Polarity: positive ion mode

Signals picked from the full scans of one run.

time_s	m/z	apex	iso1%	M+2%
1034	686.417	5.5e1	-	-
1034	354.279	5.4e1	-	-
1034	398.350	4.5e1	-	-
1034	674.471	4.3e1	-	-
1034	758.546	4.3e1	-	-
1035	563.503	1.5e2	-	-
1035	650.620	1.5e2	-	-
1035	624.605	1.5e2	-	-
1035	591.528	1.3e2	-	-
1035	477.393	1.2e2	-	-
1035	443.317	1.0e2	-	-
1035	488.385	9.6e1	-	-
1035	421.330	7.5e1	-	-
1035	500.390	5.7e1	-	-
1035	412.375	5.0e1	-	-
1035	499.484	4.9e1	-	-
1035	565.516	1.6e2	-	-
1035	601.487	1.4e2	-	-
1035	507.439	1.3e2	-	-
1035	480.430	1.3e2	-	-
1035	549.478	1.3e2	-	-
1035	619.550	1.3e2	-	-
1035	589.513	1.2e2	-	-
1035	502.409	8.9e1	-	-
1035	472.357	4.5e1	-	-
1036	568.454	1.0e2	-	-
1036	582.462	7.9e1	-	-
1036	553.422	6.3e1	-	-
1036	798.620	4.5e1	-	-
1036	532.456	1.5e2	-	-
1036	512.394	1.4e2	-	-
1036	526.506	1.4e2	41	-
1036	644.568	1.3e2	-	-
1036	455.375	1.2e2	-	-
1036	478.418	1.1e2	-	-
1036	467.403	1.1e2	-	-
1036	638.626	1.1e2	51	-
1036	669.558	7.7e1	-	-
1036	659.591	7.6e1	-	-
1036	425.362	7.6e1	-	-
1036	705.657	5.3e1	-	-
1037	468.369	1.2e2	-	-
1037	640.546	1.1e2	-	-
1037	545.444	1.1e2	-	-
1037	102.089	8.3e1	-	-
1037	442.325	4.7e1	-	-
1037	621.576	1.5e2	-	-
1037	676.634	1.3e2	-	-
1037	623.588	1.2e2	-	-
1037	503.408	9.7e1	-	-
1037	474.372	8.5e1	-	-
1037	541.419	8.2e1	-	-
1037	689.632	6.8e1	-	-
1037	681.577	6.7e1	-	-
1037	556.549	5.4e1	-	-
1038	581.552	1.4e2	-	-
1038	631.540	1.3e2	-	-
1038	559.457	1.1e2	-	-
1038	609.586	1.1e2	-	-
1038	495.439	1.1e2	-	-
1038	379.291	1.0e2	-	-
1038	405.301	7.8e1	-	-
1038	597.593	7.6e1	-	-
1038	667.527	7.1e1	-	-
1038	569.563	6.6e1	-	-
1038	954.582	6.4e1	-	-
1038	426.379	6.2e1	-	-
1038	760.546	5.7e1	-	-
1038	702.188	4.2e1	-	-
1038	660.605	1.5e2	-	-
1038	543.423	1.1e2	-	-
1038	790.573	7.6e1	-	-
1038	611.506	6.0e1	-	-
1039	505.417	1.3e2	-	-
1039	555.433	8.1e1	-	-
1039	448.365	7.6e1	-	-
1039	500.399	7.3e1	-	-
1039	460.365	6.5e1	-	-
1039	716.669	6.5e1	-	-
1039	797.612	5.3e1	-	-
1039	556.437	1.6e2	-	-
1039	605.548	1.3e2	-	-
1039	637.601	1.1e2	-	-
1039	512.387	1.1e2	-	-
1039	489.314	8.5e1	-	-
1039	675.618	8.0e1	-	-
1039	611.592	7.5e1	-	-
1039	788.585	5.7e1	-	-
1039	720.703	4.9e1	-	-
1040	571.454	1.5e2	-	-
1040	635.597	1.3e2	-	-
1040	512.499	1.2e2	-	-
1040	658.478	1.1e2	-	-
1040	589.503	1.1e2	-	-
1040	586.427	1.1e2	-	-
1040	598.491	1.0e2	-	-
1040	627.520	1.0e2	-	-
1040	610.493	8.1e1	-	-
1040	954.613	8.0e1	-	-
1040	568.442	7.4e1	-	-
1040	570.563	6.0e1	-	-
1040	511.367	5.7e1	-	-
1040	997.664	5.5e1	-	-
1040	898.714	5.3e1	-	-
1040	509.458	1.4e2	-	-
1040	644.577	1.3e2	-	-
1040	465.398	1.1e2	-	-
1040	486.374	6.8e1	-	-
1040	433.338	5.8e1	-	-
1040	368.294	5.2e1	-	-
1040	382.322	4.8e1	-	-
1041	607.562	1.4e2	-	-
1041	492.427	1.4e2	-	-
1041	584.477	1.3e2	-	-
1041	599.499	9.2e1	-	-
1041	447.346	9.0e1	-	-
1041	651.620	8.7e1	-	-
1041	420.327	8.7e1	-	-
1041	489.398	8.2e1	-	-
1041	953.626	8.0e1	-	-
1041	652.530	7.4e1	-	-
1041	705.502	6.9e1	-	-
1041	435.347	6.4e1	-	-
1041	367.304	5.9e1	-	-
1041	906.676	5.7e1	-	-
1041	349.282	5.0e1	-	-
1041	542.534	4.5e1	-	-
1041	660.607	1.5e2	-	-
1041	603.519	1.4e2	-	-
1041	561.470	1.4e2	-	-
1041	587.475	1.3e2	-	-
1041	559.461	1.1e2	-	-
1041	488.388	1.0e2	-	-
1041	948.668	8.9e1	-	-
1041	425.362	8.3e1	-	-
1041	747.521	6.8e1	-	-
1041	949.686	6.2e1	-	-
1041	711.582	6.1e1	-	-
1041	673.509	5.8e1	-	-
1041	598.595	5.4e1	-	-
1041	291.245	5.1e1	-	-
1042	904.655	1.5e2	59	-
1042	629.518	1.1e2	-	-
1042	712.593	1.1e2	-	-
1042	909.616	9.4e1	61	-
1042	905.653	8.9e1	-	-
1042	484.467	8.4e1	-	-
1042	703.510	8.4e1	-	-
1042	689.510	7.1e1	-	-
1042	675.629	6.9e1	-	-
1042	418.313	5.2e1	-	-
1042	605.541	1.6e2	-	-
1042	579.531	1.5e2	-	-
1042	612.495	1.2e2	-	-
1042	553.524	1.2e2	-	-
1042	517.414	1.2e2	-	-
1042	495.434	1.2e2	-	-
1042	583.568	1.0e2	-	-
1042	395.327	8.6e1	-	-
1042	453.394	8.3e1	-	-
1042	866.603	8.0e1	-	-
1042	371.274	7.5e1	-	-
1042	998.241	4.6e1	-	-
1043	469.391	1.3e2	-	-
1043	507.431	1.2e2	-	-
1043	491.411	1.1e2	-	-
1043	409.340	8.4e1	-	-
1043	527.508	6.6e1	-	-
1043	717.522	5.8e1	-	-
1043	874.658	5.7e1	-	-
1043	403.293	5.7e1	-	-
1043	703.655	5.1e1	-	-
1043	999.230	5.1e1	-	-
1043	658.486	1.4e2	-	-
1043	424.350	1.3e2	-	-
1043	584.471	1.2e2	-	-
1043	635.586	1.2e2	-	-
1043	465.392	1.1e2	-	-
1043	654.554	1.0e2	-	-
1043	701.557	9.6e1	-	-
1043	716.525	7.0e1	-	-
1043	639.637	4.6e1	-	-
1043	457.341	4.4e1	-	-
1044	549.482	1.6e2	-	-
1044	601.493	1.5e2	-	-
1044	821.560	1.2e2	70	-
1044	599.488	1.1e2	-	-
1044	865.592	1.0e2	-	-
1044	379.293	8.8e1	-	-
1044	393.305	8.7e1	-	-
1044	639.507	7.7e1	-	-
1044	837.533	6.5e1	-	-
1044	763.486	6.4e1	-	-
1044	555.533	6.3e1	-	-
1044	874.633	4.9e1	-	-
1044	761.548	4.2e1	-	-
1044	536.149	4.2e1	-	-
1044	577.520	1.3e2	-	-
1044	640.555	1.3e2	-	-
1044	702.506	1.2e2	-	-
